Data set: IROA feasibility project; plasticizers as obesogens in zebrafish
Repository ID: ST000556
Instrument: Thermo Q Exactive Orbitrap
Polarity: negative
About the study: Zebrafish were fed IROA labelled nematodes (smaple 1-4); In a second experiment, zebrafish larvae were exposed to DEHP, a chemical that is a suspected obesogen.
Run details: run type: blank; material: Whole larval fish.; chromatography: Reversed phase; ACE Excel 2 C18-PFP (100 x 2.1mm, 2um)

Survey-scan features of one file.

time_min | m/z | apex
1.88 | 278.980 | 4.7e4
1.89 | 88.901 | 1.3e5
1.89 | 100.988 | 8.8e4
1.89 | 300.017 | 1.9e4
1.89 | 354.997 | 2.0e4
1.89 | 270.963 | 1.8e4
1.90 | 89.075 | 1.9e5
1.90 | 88.899 | 1.4e5
1.91 | 89.010 | 1.6e5
1.91 | 299.859 | 2.1e4
1.91 | 274.352 | 1.9e4
1.91 | 112.989 | 1.9e4
1.91 | 160.842 | 3.1e4
1.91 | 231.978 | 2.1e4
1.93 | 162.839 | 2.9e4
1.93 | 298.916 | 2.8e4
1.93 | 84.009 | 3.4e4
1.93 | 78.958 | 2.3e4
1.93 | 101.007 | 1.9e4
1.94 | 219.893 | 2.1e4
1.94 | 260.125 | 5.0e4
1.94 | 252.106 | 2.6e4
1.94 | 127.015 | 1.8e4
1.95 | 173.045 | 1.3e5
1.96 | 88.902 | 6.7e4
1.98 | 88.965 | 1.7e5
1.98 | 211.981 | 2.3e4
1.98 | 97.004 | 1.7e4
1.99 | 139.051 | 2.1e4
1.99 | 137.036 | 4.6e4
1.99 | 102.020 | 2.2e4
2.00 | 183.041 | 1.7e4
2.00 | 89.075 | 1.7e5
2.00 | 88.899 | 1.3e5
2.00 | 136.932 | 2.4e4
2.02 | 100.988 | 8.0e4
2.02 | 149.009 | 2.3e4
2.03 | 117.019 | 2.0e4
2.03 | 328.907 | 3.4e4
2.04 | 218.960 | 1.9e4
2.04 | 196.941 | 1.7e4
2.04 | 157.979 | 2.0e4
2.05 | 115.015 | 2.3e4
2.06 | 94.924 | 2.1e4
2.07 | 89.010 | 1.5e5
2.07 | 112.989 | 2.4e4
2.08 | 148.944 | 2.7e4
2.08 | 103.040 | 7.8e4
2.08 | 230.975 | 1.9e4
2.08 | 263.939 | 1.8e4
2.10 | 92.928 | 3.5e4
2.11 | 89.010 | 1.6e5
2.12 | 208.917 | 3.2e4
2.12 | 89.075 | 1.5e5
2.12 | 146.946 | 7.5e4
2.12 | 344.880 | 1.9e4
2.12 | 112.004 | 1.7e4
2.13 | 88.899 | 1.4e5
2.13 | 160.918 | 2.3e4
2.14 | 100.988 | 6.9e4
2.14 | 246.970 | 2.7e4
2.15 | 424.921 | 5.5e4
2.15 | 229.963 | 2.5e4
2.15 | 440.885 | 2.1e4
2.15 | 231.978 | 2.2e4
2.17 | 89.076 | 6.4e4
2.17 | 310.931 | 2.3e4
2.17 | 352.931 | 2.0e4
2.18 | 446.901 | 1.7e4
2.18 | 238.877 | 2.3e4
2.18 | 89.010 | 1.7e5
2.18 | 189.999 | 1.8e4
2.19 | 286.934 | 1.9e4
2.19 | 112.989 | 2.1e4
2.20 | 330.922 | 2.1e4
2.20 | 219.949 | 1.8e4
2.20 | 147.030 | 1.8e5
2.21 | 98.949 | 2.3e4
2.21 | 344.879 | 2.2e4
2.22 | 149.009 | 1.7e4
2.22 | 100.988 | 7.8e4
2.22 | 103.040 | 6.0e4
2.23 | 256.902 | 2.5e4
2.23 | 198.894 | 2.4e4
2.23 | 263.939 | 1.8e4
2.23 | 212.966 | 1.7e4
2.24 | 248.975 | 1.7e4
2.25 | 211.002 | 3.5e4
2.25 | 189.020 | 8.5e4
2.25 | 120.029 | 7.7e4
2.25 | 233.010 | 7.5e4
2.25 | 76.039 | 6.3e4
2.25 | 162.839 | 3.0e4
2.25 | 222.096 | 2.2e4
2.25 | 178.991 | 2.2e4
2.25 | 88.965 | 1.7e5
2.25 | 230.114 | 5.1e4
2.25 | 204.986 | 4.3e4
2.25 | 143.014 | 3.5e4
2.25 | 103.022 | 2.7e4
2.26 | 123.037 | 2.4e4
2.26 | 272.972 | 1.8e4
2.27 | 78.958 | 2.2e4
2.28 | 530.879 | 2.7e4
2.30 | 88.966 | 1.3e5
2.30 | 178.884 | 1.9e4
2.31 | 352.931 | 2.1e4
2.31 | 117.115 | 2.1e4
2.32 | 120.002 | 1.9e4
2.32 | 116.849 | 1.7e4
2.33 | 88.902 | 1.2e5
2.33 | 313.947 | 1.9e4
2.34 | 149.009 | 1.8e4
2.35 | 196.941 | 1.9e4
2.36 | 179.029 | 1.7e4
2.37 | 88.965 | 1.6e5
2.37 | 98.949 | 2.1e4
2.38 | 308.915 | 1.9e4
2.38 | 89.075 | 1.7e5
2.38 | 88.901 | 1.0e5
2.40 | 103.999 | 2.0e4
2.40 | 230.975 | 1.7e4
2.41 | 82.954 | 1.8e4
2.41 | 100.985 | 2.9e4
2.41 | 263.939 | 2.4e4
2.41 | 78.958 | 2.4e4
2.42 | 344.879 | 2.3e4
2.42 | 128.035 | 1.8e4
2.43 | 144.945 | 2.2e4
2.43 | 184.970 | 2.7e4
2.43 | 536.898 | 1.7e4
2.44 | 88.901 | 1.2e5
2.45 | 299.859 | 2.2e4
2.45 | 89.075 | 1.6e5
2.45 | 176.936 | 1.1e5
2.45 | 310.931 | 1.9e4
2.45 | 88.899 | 1.5e5
2.46 | 160.918 | 2.1e4
2.46 | 231.932 | 1.8e4
2.47 | 89.076 | 9.4e4
2.48 | 78.958 | 1.9e4
2.49 | 446.899 | 1.7e4
2.50 | 88.966 | 1.5e5
2.50 | 298.916 | 2.3e4
2.51 | 117.019 | 2.2e4
2.52 | 140.150 | 7.2e4
2.52 | 84.009 | 3.5e4
2.53 | 270.107 | 3.4e4
2.53 | 208.138 | 3.1e4
2.53 | 160.842 | 2.9e4
2.53 | 89.076 | 1.7e5
2.53 | 162.839 | 2.9e4
2.53 | 117.114 | 1.8e4
2.53 | 344.879 | 1.7e4
2.54 | 89.075 | 1.9e5
2.54 | 88.899 | 1.7e5
2.55 | 144.945 | 2.1e4
2.56 | 148.954 | 5.4e4
2.56 | 119.947 | 2.0e4
2.56 | 204.095 | 7.9e4
2.56 | 136.108 | 1.9e5
2.56 | 266.065 | 5.8e4
2.56 | 203.983 | 1.8e4
2.57 | 222.936 | 2.8e4
2.58 | 113.035 | 1.7e4
2.58 | 299.859 | 1.7e4
2.58 | 98.948 | 1.9e4
2.60 | 208.947 | 3.0e4
2.62 | 88.902 | 4.8e4
2.63 | 88.899 | 1.3e5
2.63 | 89.075 | 1.3e5
2.63 | 322.898 | 5.0e4
2.67 | 157.979 | 2.3e4
2.68 | 89.076 | 1.2e5
2.69 | 78.958 | 2.4e4
2.70 | 88.965 | 1.6e5
2.70 | 88.899 | 1.2e5
2.70 | 230.975 | 1.8e4
2.71 | 340.937 | 2.8e4
2.71 | 308.915 | 2.1e4
2.72 | 88.901 | 1.1e5
2.72 | 198.894 | 2.3e4
2.74 | 238.877 | 2.6e4
2.75 | 89.075 | 1.6e5
2.75 | 88.899 | 1.5e5
2.77 | 112.989 | 1.8e4
2.78 | 446.900 | 2.2e4
2.78 | 263.939 | 1.9e4
2.80 | 89.075 | 1.5e5
2.80 | 88.899 | 1.2e5
2.80 | 120.002 | 1.9e4
2.81 | 118.992 | 2.6e4
2.81 | 98.024 | 2.6e4
2.81 | 229.963 | 1.9e4
2.81 | 536.897 | 1.8e4
2.82 | 160.842 | 2.1e4
2.84 | 89.076 | 9.8e4
2.84 | 440.884 | 2.3e4
2.84 | 302.898 | 2.0e4
2.84 | 219.893 | 2.0e4
